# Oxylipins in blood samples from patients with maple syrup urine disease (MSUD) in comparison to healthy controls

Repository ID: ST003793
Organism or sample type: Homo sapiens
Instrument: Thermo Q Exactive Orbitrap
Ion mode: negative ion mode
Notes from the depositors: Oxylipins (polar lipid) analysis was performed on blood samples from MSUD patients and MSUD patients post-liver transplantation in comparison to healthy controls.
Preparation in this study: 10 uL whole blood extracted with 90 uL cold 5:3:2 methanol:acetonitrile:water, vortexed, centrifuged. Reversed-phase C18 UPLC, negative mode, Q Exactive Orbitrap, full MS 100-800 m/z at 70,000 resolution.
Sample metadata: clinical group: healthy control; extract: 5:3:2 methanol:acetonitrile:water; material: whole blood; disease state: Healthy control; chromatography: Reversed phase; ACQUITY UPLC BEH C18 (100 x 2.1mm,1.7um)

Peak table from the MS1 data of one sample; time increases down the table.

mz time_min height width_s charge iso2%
604.326 3.97 1.4e5 3 1 -
611.252 3.97 9.1e4 4 - -
227.201 3.97 4.8e5 2 1 -
416.302 3.97 4.5e5 2 1 -
403.210 3.97 3.3e5 8 1 -
359.223 3.97 2.6e5 10 1 -
179.143 3.97 2.5e5 2 - -
484.289 3.97 1.4e5 2 - -
377.195 3.97 1.3e5 7 - -
144.102 3.97 1.0e5 2 - -
263.129 3.97 9.4e4 3 - -
562.277 3.98 6.4e5 3 1 -
323.223 3.98 4.3e5 7 1 -
462.964 3.98 1.3e5 2 - -
630.265 3.98 9.7e4 2 - -
546.282 3.99 2.6e5 6 - -
613.300 3.99 1.5e5 4 1 -
554.310 3.99 1.0e5 3 - -
396.216 3.99 9.7e4 2 - -
325.239 4.00 2.2e5 5 1 -
295.138 4.00 2.2e5 11 1 -
235.134 4.00 1.9e5 3 - -
584.261 4.00 1.7e5 3 1 -
371.244 4.00 1.2e5 4 - -
560.262 4.01 5.1e5 4 - -
536.264 4.01 3.1e5 3 - -
556.326 4.01 1.9e5 2 1 -
225.110 4.01 1.7e5 3 - -
265.166 4.01 1.3e5 2 - -
257.212 4.01 1.1e5 5 - -
502.258 4.01 9.8e4 3 - -
411.203 4.01 9.0e4 3 - -
463.307 4.01 2.7e5 3 1 -
314.078 4.01 2.2e5 3 - -
297.047 4.02 1.8e5 3 - -
315.076 4.02 1.6e5 2 - -
542.289 4.03 6.5e5 4 1 -
277.181 4.03 2.4e5 3 1 -
413.255 4.03 2.4e5 5 1 -
201.149 4.03 1.8e5 2 - -
520.305 4.03 1.4e5 5 - -
466.258 4.03 1.3e5 3 - -
135.049 4.03 9.1e4 74 - -
225.149 4.03 1.5e5 3 - -
612.293 4.03 1.0e5 3 - -
473.231 4.03 9.6e4 3 - -
568.362 4.04 6.2e5 3 1 6
518.290 4.04 2.1e5 3 1 -
564.295 4.04 1.4e5 5 1 -
347.163 4.04 1.3e5 3 - -
320.190 4.04 1.0e5 2 - -
395.281 4.04 1.0e5 5 - -
437.291 4.05 6.0e5 2 1 -
253.217 4.05 2.3e5 3 1 -
442.318 4.05 2.3e5 3 1 -
391.286 4.05 2.2e5 2 1 -
468.274 4.05 2.0e5 3 1 -
405.228 4.05 1.6e5 5 - -
459.274 4.05 9.5e4 2 - -
153.039 4.05 5.4e5 194 - -
339.218 4.05 2.2e5 2 1 -
341.270 4.06 1.1e5 5 - -
361.239 4.07 2.9e5 13 1 -
566.347 4.07 1.7e5 3 1 -
447.276 4.07 2.3e5 3 1 -
251.165 4.07 1.3e5 3 - -
432.312 4.07 1.2e5 2 - -
215.165 4.08 3.2e5 5 1 -
449.151 4.08 2.9e5 2 1 27
239.165 4.08 1.8e5 3 - -
305.213 4.08 1.5e5 4 - -
418.198 4.08 1.4e5 2 - -
548.298 4.08 1.0e5 3 - -
291.197 4.08 9.2e4 3 - -
371.244 4.09 4.8e5 2 1 -
397.224 4.09 2.4e5 2 1 -
554.310 4.09 9.1e4 3 - -
233.155 4.10 7.8e5 3 1 -
604.327 4.10 1.4e5 3 1 -
385.308 4.10 1.3e5 3 - -
522.321 4.10 1.0e5 3 1 -
315.197 4.10 9.4e4 3 - -
297.207 4.10 2.5e5 6 1 -
569.172 4.10 2.4e5 2 1 -
452.279 4.10 1.1e5 2 - -
545.309 4.11 2.3e5 3 1 -
556.326 4.11 1.5e5 3 1 -
514.258 4.12 6.1e5 3 1 -
281.140 4.12 1.4e5 3 - -
205.123 4.12 1.1e5 2 - -
343.249 4.12 1.0e5 21 - -
656.773 4.12 1.0e5 5 2 -
391.286 4.12 7.5e5 3 1 -
546.282 4.12 4.7e5 2 1 -
437.291 4.12 2.5e5 3 1 -
479.320 4.12 2.1e5 16 - -
330.248 4.12 1.6e5 2 - -
580.326 4.12 1.6e5 3 1 -
459.274 4.12 1.2e5 2 - -
241.217 4.12 1.0e5 4 - -
